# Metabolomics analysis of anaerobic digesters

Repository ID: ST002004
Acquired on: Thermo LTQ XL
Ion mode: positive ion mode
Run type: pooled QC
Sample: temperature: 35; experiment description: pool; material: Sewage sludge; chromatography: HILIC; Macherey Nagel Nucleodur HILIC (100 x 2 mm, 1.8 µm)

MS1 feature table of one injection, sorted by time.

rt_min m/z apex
14.61 146.099 9.8e3
14.63 175.118 2.1e4
14.63 105.042 1.9e4
14.63 200.042 1.7e4
14.63 256.939 1.4e4
14.63 219.007 7.9e3
14.64 165.109 2.8e5
14.64 200.105 1.4e4
14.64 146.980 1.1e4
14.64 356.939 1.1e4
14.64 306.264 9.0e3
14.66 256.951 1.4e4
14.66 330.897 1.3e4
14.66 168.123 9.6e3
14.67 164.049 1.6e4
14.67 199.941 1.3e4
14.67 82.026 9.3e3
14.67 217.105 9.1e3
14.69 212.087 1.1e4
14.70 98.975 5.2e4
14.72 200.019 7.2e4
14.72 159.999 1.8e4
14.72 200.042 1.7e4
14.72 200.064 1.2e4
14.72 239.106 1.0e4
14.73 164.140 1.6e4
14.73 200.005 1.1e4
14.75 287.116 8.3e4
14.75 268.099 2.1e4
14.75 303.067 2.0e4
14.75 228.002 1.7e4
14.75 192.052 1.5e4
14.75 473.991 1.4e4
14.75 155.154 1.3e4
14.75 158.000 1.2e4
14.75 590.425 1.1e4
14.75 207.159 1.0e4
14.75 72.879 1.0e4
14.76 165.109 2.4e5
14.76 260.044 2.1e5
14.76 98.975 7.8e4
14.76 317.989 3.3e4
14.76 256.952 2.5e4
14.76 81.520 2.0e4
14.76 164.080 1.9e4
14.76 199.982 1.3e4
14.76 194.615 1.0e4
14.77 180.978 2.3e5
14.77 164.106 8.4e4
14.77 200.027 7.4e4
14.77 358.012 3.8e4
14.77 321.131 9.3e3
14.79 201.026 2.9e5
14.79 217.049 5.9e4
14.79 320.978 1.8e4
14.79 143.994 1.7e4
14.79 330.897 1.6e4
14.79 223.010 1.6e4
14.80 316.001 6.6e4
14.80 198.950 2.8e4
14.80 241.528 2.7e4
14.80 158.985 2.4e4
14.80 164.119 2.0e4
14.80 186.043 1.5e4
14.80 208.558 1.4e4
14.80 199.001 1.4e4
14.80 65.019 1.3e4
14.80 96.922 1.3e4
14.80 355.944 1.3e4
14.80 356.940 1.1e4
14.80 176.139 9.9e3
14.80 164.096 9.4e3
14.80 251.044 8.1e3
14.82 377.007 5.1e4
14.82 261.047 1.7e4
14.82 139.990 1.2e4
14.83 200.945 1.5e4
14.83 260.957 1.2e4
14.85 158.012 4.1e5
14.85 256.964 2.6e5
14.85 256.973 1.4e5
14.85 202.027 3.2e4
14.85 307.488 2.7e4
14.85 183.047 2.4e4
14.85 102.033 2.1e4
14.85 146.094 2.1e4
14.85 165.107 1.7e4
14.85 80.993 1.4e4
14.85 155.154 9.2e3
14.85 181.981 9.1e3
14.86 219.037 3.3e4
14.86 259.060 1.4e4
14.86 61.047 1.3e4
14.86 168.122 9.4e3
14.88 287.116 5.7e4
14.88 286.483 1.6e4
14.88 411.321 8.3e3
14.89 98.975 5.2e4
14.89 257.968 1.7e4
14.89 200.006 9.2e3
14.91 354.941 1.2e5
14.91 277.477 2.9e4
14.91 164.171 1.6e4
14.91 181.032 1.1e4
14.91 207.488 9.6e3
14.92 474.974 3.1e4
14.92 202.019 2.8e4
14.92 572.942 2.5e4
14.92 158.986 1.6e4
14.92 86.517 1.5e4
14.92 321.131 1.1e4
14.92 242.003 1.1e4
14.94 220.021 4.4e4
14.94 590.425 1.8e4
14.94 107.031 1.3e4
14.94 320.523 1.1e4
14.97 158.012 4.2e5
14.97 81.988 4.8e4
14.97 200.031 2.1e4
14.97 232.929 9.1e3
14.97 255.941 7.8e3
14.98 150.094 1.7e4
14.98 204.141 1.4e4
14.98 258.971 1.2e4
14.98 330.337 1.2e4
15.00 414.953 7.2e4
15.00 98.000 1.8e4
15.00 201.020 1.5e4
15.00 139.992 1.5e4
15.00 165.116 1.4e4
15.00 568.332 1.2e4
15.00 480.278 1.1e4
15.00 158.002 8.6e3
15.03 114.091 1.4e4
15.03 455.347 1.1e4
15.03 100.112 7.9e3
15.04 218.974 1.3e4
15.05 391.225 1.6e4
15.05 512.930 1.4e4
15.05 200.035 1.1e4
15.05 82.026 1.0e4
15.05 339.971 9.4e3
15.07 123.091 3.9e5
15.07 177.007 2.0e4
15.07 301.984 1.7e4
15.07 228.001 1.2e4
15.07 200.011 1.2e4
15.07 146.099 1.1e4
15.07 300.024 1.0e4
15.08 147.112 2.1e4
15.08 496.956 1.8e4
15.08 370.295 1.5e4
15.08 436.944 1.4e4
15.08 162.989 1.3e4
15.08 131.118 1.3e4
15.08 279.038 1.1e4
15.10 165.109 2.3e5
15.10 241.049 7.3e4
15.10 200.019 7.2e4
15.10 200.027 6.1e4
15.10 256.947 2.5e4
15.10 219.012 1.6e4
15.10 260.957 1.1e4
15.10 162.005 9.5e3
15.10 98.965 8.2e3
15.11 117.113 2.3e4
15.11 191.022 1.8e4
15.11 330.897 1.5e4
15.11 302.305 8.3e3
15.13 200.027 7.1e4
15.13 237.979 3.5e4
15.13 268.097 1.7e4
15.13 219.022 1.3e4
15.13 288.118 1.0e4
15.13 158.999 1.0e4
15.13 411.321 9.2e3
15.14 200.018 4.5e4
15.14 146.980 1.5e4
15.14 181.032 1.1e4
15.14 207.488 1.0e4
15.14 218.029 9.9e3
15.14 218.028 9.3e3
15.16 158.984 3.0e4
15.16 435.250 2.8e4
15.16 105.042 1.7e4
15.16 107.031 1.3e4
15.16 96.921 1.3e4
15.16 391.284 1.3e4
15.16 256.939 1.2e4
15.17 164.106 8.2e4
15.17 204.016 7.3e4
15.17 228.493 1.3e4
15.19 166.112 1.8e4
15.19 197.955 1.5e4
15.19 65.019 8.5e3
15.20 104.107 1.9e4
15.20 274.274 1.2e4
15.22 192.052 1.3e4
15.22 232.929 1.1e4
15.23 287.117 6.1e4
15.23 356.472 2.0e4
15.23 200.945 1.2e4
15.23 164.125 9.9e3
15.25 158.985 2.5e4
15.25 356.939 1.1e4
15.25 339.971 1.0e4
15.26 256.952 2.2e4
15.26 164.120 1.3e4
15.26 200.012 1.2e4
15.28 222.026 1.4e4
15.29 200.032 2.6e4
15.29 200.041 1.9e4
15.31 201.072 1.1e4
15.31 218.150 9.4e3
15.32 98.000 1.2e4
15.32 260.957 1.2e4
15.34 192.141 5.5e4
15.34 208.557 1.4e4
15.34 168.122 9.3e3
15.34 219.012 8.2e3
15.37 435.252 1.9e4
15.38 178.125 2.5e4
15.38 146.094 1.9e4
15.38 158.000 1.2e4
15.39 183.047 2.3e4
15.39 158.985 2.1e4
15.39 200.042 1.8e4
15.39 325.069 1.0e4
15.41 74.096 1.0e5
15.41 165.116 1.1e4
15.41 124.087 7.7e3
15.42 153.090 1.6e4
15.44 165.109 2.0e5
15.44 419.278 1.6e4
15.44 200.014 1.4e4
15.44 194.614 8.7e3
15.45 286.119 1.9e4
15.45 164.080 1.6e4
15.45 355.944 1.2e4
15.45 257.977 8.7e3
15.45 207.159 8.0e3
15.47 287.117 6.4e4
15.47 256.948 1.6e4
15.47 391.284 1.5e4
15.48 98.975 4.4e4
15.48 138.938 2.5e4
15.48 150.094 1.7e4
15.48 524.306 1.5e4
15.48 164.140 1.5e4
15.48 330.336 9.5e3
15.48 436.254 7.8e3
15.50 164.116 2.8e4
15.50 146.093 2.1e4
15.50 114.091 2.0e4
15.50 572.942 1.4e4
15.50 199.001 1.2e4
15.51 218.974 1.1e4
15.51 464.306 9.5e3
15.53 77.071 2.7e4
15.53 301.008 9.1e3
15.53 98.000 8.7e3
15.53 197.960 8.4e3
15.54 166.114 1.4e4
15.54 167.110 1.1e4
15.56 81.988 5.7e4
15.56 158.001 9.8e3
15.57 164.103 1.9e4
15.57 256.939 1.2e4
15.59 200.064 9.8e3
15.59 59.067 8.3e3
15.60 165.109 1.9e5
15.60 223.010 1.4e4
15.62 200.019 4.6e4
15.62 255.989 3.3e4
15.62 59.059 2.6e4
15.62 81.520 1.3e4
15.62 277.104 1.2e4
15.62 268.103 1.2e4
15.62 376.022 8.3e3
15.62 201.072 8.1e3
15.63 479.276 3.5e4
15.63 158.981 1.3e4
15.63 150.094 1.3e4
15.63 193.143 8.5e3
15.65 370.295 1.5e4
15.65 195.122 9.9e3
15.65 258.971 9.7e3
15.66 185.021 1.2e4
15.66 221.022 8.6e3
15.66 288.116 8.2e3
15.68 455.347 1.5e4
15.68 391.284 1.1e4
15.68 524.305 1.0e4
15.68 572.942 9.6e3
15.69 118.086 2.9e4
15.69 117.113 2.2e4
15.69 105.042 1.8e4
15.69 164.120 1.3e4
15.69 158.994 1.2e4
15.70 567.328 2.8e4
15.70 104.992 2.7e4
15.70 480.280 1.2e4
15.70 114.893 1.2e4
15.70 259.060 8.6e3
15.72 158.985 2.9e4
15.72 177.007 1.2e4
15.73 112.895 2.2e4
15.73 256.951 2.1e4
15.73 82.026 9.4e3
15.73 257.977 8.6e3
15.73 139.988 8.2e3
15.73 496.956 7.8e3
15.75 199.001 8.5e3
15.75 163.133 8.0e3
15.79 104.107 1.7e4
15.79 325.073 1.5e4
15.79 166.113 1.1e4
15.79 200.010 9.4e3
15.82 101.071 5.8e4
15.82 117.114 1.7e4
15.82 256.948 1.1e4
15.84 257.967 1.1e4
15.85 213.934 1.9e4
15.85 321.131 9.1e3
15.87 436.944 1.1e4
15.88 287.116 5.1e4
15.88 306.264 8.8e3
15.88 82.026 7.9e3
15.90 158.996 4.0e5
15.90 193.143 1.0e4
15.90 260.957 8.4e3
15.90 164.120 8.4e3
15.90 201.020 8.3e3
15.90 65.019 8.3e3
15.91 98.975 3.1e4
15.91 326.067 1.3e4
15.93 165.109 1.5e5
15.93 143.994 1.5e4
15.93 114.091 1.3e4
15.93 307.488 9.1e3
15.94 572.942 8.8e3
15.96 524.305 1.3e4
15.97 81.988 5.6e4
15.97 101.071 4.4e4
15.97 185.021 1.0e4
15.97 90.525 9.4e3
15.97 267.172 8.0e3
15.99 158.996 3.8e5
15.99 330.897 1.4e4
15.99 590.425 1.4e4
15.99 296.927 1.1e4
15.99 258.971 9.3e3
16.00 158.012 2.2e5
16.02 98.975 2.8e4
16.02 96.921 1.7e4
16.02 60.057 1.2e4
16.03 287.116 6.3e4
16.03 200.032 1.3e4
16.03 320.978 1.2e4
16.03 200.041 9.7e3
16.03 83.060 9.3e3
16.03 177.007 8.0e3
16.05 200.019 4.8e4
16.05 124.095 1.3e4
16.05 301.984 8.9e3
16.06 193.143 1.3e4
16.06 274.274 1.1e4
16.06 146.099 9.9e3
16.06 166.113 8.9e3
16.06 206.992 8.8e3
16.06 158.981 8.8e3
16.06 197.960 8.4e3
16.08 243.287 1.7e4
16.08 256.947 1.7e4
16.08 185.021 1.2e4
16.09 176.139 2.9e4
16.10 200.042 1.8e4
16.10 228.494 9.0e3
16.10 305.157 8.3e3
16.10 277.105 8.2e3
16.12 496.956 1.1e4
16.12 194.613 9.4e3
16.12 355.945 8.5e3
16.13 204.141 1.3e4
16.13 109.076 9.7e3
16.15 158.000 1.1e4
16.15 268.102 8.4e3
16.15 215.931 8.3e3
16.16 165.109 1.7e5
16.16 158.988 1.2e4
16.16 365.157 1.1e4
16.16 124.086 9.5e3
16.18 358.012 1.7e4
16.18 146.094 1.4e4
16.18 325.073 1.3e4
16.19 242.284 6.1e4
16.19 294.929 5.4e4
16.19 158.984 2.5e4
16.19 414.321 2.2e4
16.19 117.113 2.1e4
